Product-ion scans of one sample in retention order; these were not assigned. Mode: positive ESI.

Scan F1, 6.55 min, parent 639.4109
ions = {158.9489: 123, 160.9509: 69, 200.9411: 114, 301.1344: 140, 320.9795: 103, 346.8217: 87, 354.8359: 87, 412.8835: 91, 431.8542: 86, 639.4091: 999}

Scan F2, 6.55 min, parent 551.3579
ions = {119.0690: 45, 122.0162: 66, 174.9417: 54, 184.8737: 114, 216.9255: 66, 324.8313: 47, 326.8087: 44, 357.1438: 48, 365.2197: 73, 551.3557: 999}

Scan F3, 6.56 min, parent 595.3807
ions = {184.8717: 110, 190.9111: 69, 200.9401: 261, 211.0248: 85, 226.9403: 76, 246.9433: 76, 252.8722: 172, 283.2541: 67, 320.8544: 133, 595.3835: 999}

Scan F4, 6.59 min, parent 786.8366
ions = {184.0610: 241, 226.9433: 445, 242.9308: 170, 310.9207: 999, 378.9064: 528, 472.1461: 128, 514.8821: 204, 586.9348: 115, 734.8418: 165, 782.9890: 118}

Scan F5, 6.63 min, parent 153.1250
ions = {82.0455: 41, 83.0384: 54, 96.0629: 160, 109.0651: 57, 111.0727: 49, 125.0885: 144, 153.1229: 999}

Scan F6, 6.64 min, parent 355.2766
ions = {79.0372: 115, 119.0344: 239, 133.0550: 155, 147.0704: 157, 148.9739: 105, 159.0735: 92, 211.1380: 138, 215.1682: 90, 353.2620: 90, 355.2748: 999}

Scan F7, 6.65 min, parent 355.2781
ions = {78.9625: 119, 90.9554: 137, 97.0259: 75, 114.9209: 85, 125.0588: 71, 129.0562: 86, 189.1460: 66, 221.1461: 78, 230.1308: 69, 355.2730: 999}

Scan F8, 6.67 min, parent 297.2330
ions = {90.9584: 999, 123.1051: 106, 148.0709: 85, 158.9470: 145, 184.1965: 76, 184.8764: 351, 186.2089: 95, 256.0630: 90, 256.2537: 85, 295.2008: 83}

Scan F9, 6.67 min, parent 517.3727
ions = {88.9845: 110, 128.9376: 170, 184.8744: 256, 211.0473: 97, 251.0417: 107, 271.1952: 122, 310.8308: 97, 310.8626: 99, 515.3450: 127, 517.3724: 999}

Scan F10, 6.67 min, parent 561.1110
ions = {82.9254: 371, 90.9595: 937, 160.9545: 505, 226.0590: 494, 256.2539: 360, 338.8659: 350, 384.2782: 556, 558.4501: 360, 559.1326: 350, 561.1075: 999}

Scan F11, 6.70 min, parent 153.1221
ions = {80.0272: 40, 96.0606: 53, 111.0755: 48, 124.0667: 41, 125.0905: 125, 151.1089: 46, 153.1246: 999}

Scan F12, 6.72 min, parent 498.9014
ions = {90.9577: 597, 158.9489: 765, 184.8764: 129, 226.9407: 999, 237.0997: 112, 252.8652: 262, 283.2576: 168, 437.2122: 402, 453.2486: 143, 496.3315: 410}

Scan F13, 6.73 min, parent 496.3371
ions = {83.0425: 376, 90.9580: 999, 91.9650: 120, 158.9497: 957, 226.9408: 983, 227.9397: 94, 357.1414: 152, 387.1782: 136, 494.4706: 132, 494.7912: 102}

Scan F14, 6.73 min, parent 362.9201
ions = {90.9573: 999, 95.0686: 77, 133.0496: 118, 158.9485: 393, 161.0030: 45, 165.0327: 117, 172.0964: 46, 222.1339: 54, 226.9446: 48, 361.2651: 46}

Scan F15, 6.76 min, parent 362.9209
ions = {77.0149: 56, 90.9578: 999, 91.9638: 72, 108.9674: 62, 158.9498: 371, 172.0174: 59, 222.1431: 49, 226.9381: 123, 347.1728: 80, 361.2700: 99}

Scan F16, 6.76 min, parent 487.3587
ions = {90.9563: 188, 97.0470: 93, 111.0108: 89, 158.9512: 221, 200.1897: 105, 224.8806: 105, 228.2232: 105, 346.8611: 93, 485.1111: 314, 487.3562: 999}

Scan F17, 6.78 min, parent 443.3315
ions = {138.0743: 36, 230.2330: 51, 267.1458: 40, 286.8464: 37, 373.0161: 42, 373.2701: 36, 377.3135: 40, 401.3095: 46, 441.3280: 35, 443.3317: 999}

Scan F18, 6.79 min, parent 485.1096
ions = {90.9581: 381, 135.0604: 150, 148.9249: 137, 150.0241: 150, 200.9398: 156, 201.1931: 150, 283.2592: 212, 305.1620: 203, 437.2552: 506, 485.1134: 999}

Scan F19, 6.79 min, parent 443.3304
ions = {147.0563: 70, 184.8773: 146, 240.9563: 115, 246.1812: 73, 261.1198: 68, 263.8556: 75, 373.2837: 76, 376.3171: 130, 378.2415: 78, 443.3324: 999}

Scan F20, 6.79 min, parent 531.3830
ions = {90.9584: 154, 158.9481: 166, 184.8785: 171, 195.0993: 112, 200.9391: 274, 283.2554: 999, 285.2680: 112, 375.9114: 122, 498.3285: 122, 531.3864: 967}

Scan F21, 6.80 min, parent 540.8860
ions = {88.0554: 80, 90.9570: 72, 200.9407: 999, 226.9417: 98, 256.2524: 276, 282.2750: 84, 283.2538: 142, 284.2885: 126, 311.2846: 227, 312.2881: 116}

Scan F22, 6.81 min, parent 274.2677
ions = {88.0562: 197, 106.0671: 139, 230.2367: 53, 256.2194: 41, 256.2542: 148, 272.2522: 94, 272.3099: 57, 274.2649: 999}

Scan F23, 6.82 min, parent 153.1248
ions = {82.0231: 40, 94.0465: 39, 96.0624: 194, 109.0619: 48, 110.0516: 51, 111.0746: 52, 112.0843: 28, 125.0909: 100, 144.0780: 35, 153.1245: 999}

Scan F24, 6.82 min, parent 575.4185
ions = {158.9498: 860, 184.8753: 594, 200.9374: 885, 346.7791: 531, 371.1529: 797, 372.2523: 506, 393.2305: 556, 437.1852: 999, 487.3238: 632, 573.3930: 544}

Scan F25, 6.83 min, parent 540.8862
ions = {158.9492: 117, 200.9418: 999, 256.2542: 367, 257.2589: 117, 274.2664: 97, 283.2571: 225, 284.2582: 93, 284.2869: 355, 285.2905: 127, 311.2865: 380}

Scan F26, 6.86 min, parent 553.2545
ions = {216.9129: 46, 226.9379: 37, 235.1337: 45, 283.2588: 43, 311.2794: 33, 329.2258: 33, 419.1807: 115, 550.6243: 293, 551.6234: 65, 553.2574: 999}

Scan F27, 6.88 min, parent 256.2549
ions = {83.0287: 94, 85.0799: 108, 88.0569: 244, 89.0607: 98, 123.1011: 77, 127.8462: 77, 149.1196: 94, 157.0607: 115, 212.2278: 117, 256.2557: 999}

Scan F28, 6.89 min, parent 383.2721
ions = {83.0415: 69, 147.1037: 116, 164.0929: 87, 184.8747: 148, 185.0933: 100, 197.9610: 69, 324.3185: 77, 328.1035: 87, 381.3087: 67, 383.2707: 999}

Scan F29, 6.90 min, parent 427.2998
ions = {90.9571: 558, 98.0466: 87, 158.9499: 999, 201.1553: 89, 226.9407: 238, 301.1324: 127, 315.1124: 119, 330.0497: 93, 357.1404: 159, 427.2994: 872}

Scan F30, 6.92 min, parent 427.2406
ions = {90.9573: 999, 91.0833: 90, 93.0516: 116, 158.9504: 805, 167.0962: 145, 226.9481: 312, 315.1059: 118, 357.1438: 247, 425.2750: 243, 427.2342: 118}

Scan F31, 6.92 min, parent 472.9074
ions = {95.0658: 108, 118.9492: 77, 132.9664: 90, 189.0339: 92, 191.0159: 95, 200.9392: 660, 221.1009: 88, 324.3124: 108, 418.2733: 86, 471.3242: 999}

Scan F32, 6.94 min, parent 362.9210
ions = {90.9578: 999, 131.0719: 44, 135.1069: 34, 149.0108: 46, 158.9495: 391, 184.8761: 113, 226.9406: 177, 272.1039: 36, 280.1473: 35, 361.2211: 55}

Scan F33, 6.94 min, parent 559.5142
ions = {125.0770: 74, 128.9373: 62, 158.9523: 128, 218.9052: 125, 226.9376: 131, 284.2937: 69, 298.3332: 66, 357.1415: 105, 473.0043: 65, 559.5147: 999}

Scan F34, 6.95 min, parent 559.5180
ions = {90.9585: 128, 128.9376: 55, 148.9393: 50, 158.9543: 72, 216.9187: 57, 357.1489: 96, 363.2856: 53, 557.2687: 45, 557.6330: 84, 559.5161: 999}

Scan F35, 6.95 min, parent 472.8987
ions = {122.9322: 102, 134.9865: 108, 140.9440: 77, 184.1542: 99, 200.9405: 999, 230.2485: 150, 336.9216: 159, 338.0638: 106, 403.1436: 80, 471.3241: 851}

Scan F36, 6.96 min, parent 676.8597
ions = {90.9572: 42, 128.9317: 33, 158.9449: 34, 179.0244: 36, 200.9404: 999, 201.9399: 51, 226.9386: 31, 311.2968: 37, 336.9200: 231, 404.9067: 50}

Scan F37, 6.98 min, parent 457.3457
ions = {119.0682: 75, 182.8839: 70, 184.8805: 164, 185.8755: 55, 252.8614: 91, 315.1578: 57, 371.1821: 82, 386.1171: 58, 393.2823: 53, 457.3461: 999}

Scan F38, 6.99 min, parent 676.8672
ions = {90.9574: 51, 200.9406: 999, 226.9381: 66, 336.9200: 183}

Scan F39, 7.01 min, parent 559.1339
ions = {80.9281: 36, 90.9565: 56, 158.9510: 38, 216.9106: 34, 226.9390: 30, 282.2683: 39, 311.2908: 80, 312.2927: 58, 357.1483: 77, 559.1353: 999}

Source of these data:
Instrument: maXis
Preparation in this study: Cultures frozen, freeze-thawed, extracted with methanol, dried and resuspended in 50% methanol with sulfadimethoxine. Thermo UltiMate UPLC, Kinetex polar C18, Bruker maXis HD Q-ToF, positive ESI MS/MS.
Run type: medium control
Method: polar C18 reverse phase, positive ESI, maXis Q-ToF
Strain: Lactobacillus vaginalis EX336960VC05
Medium: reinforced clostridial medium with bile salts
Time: 72 h anaerobic incubation
Extract: methanol
Title: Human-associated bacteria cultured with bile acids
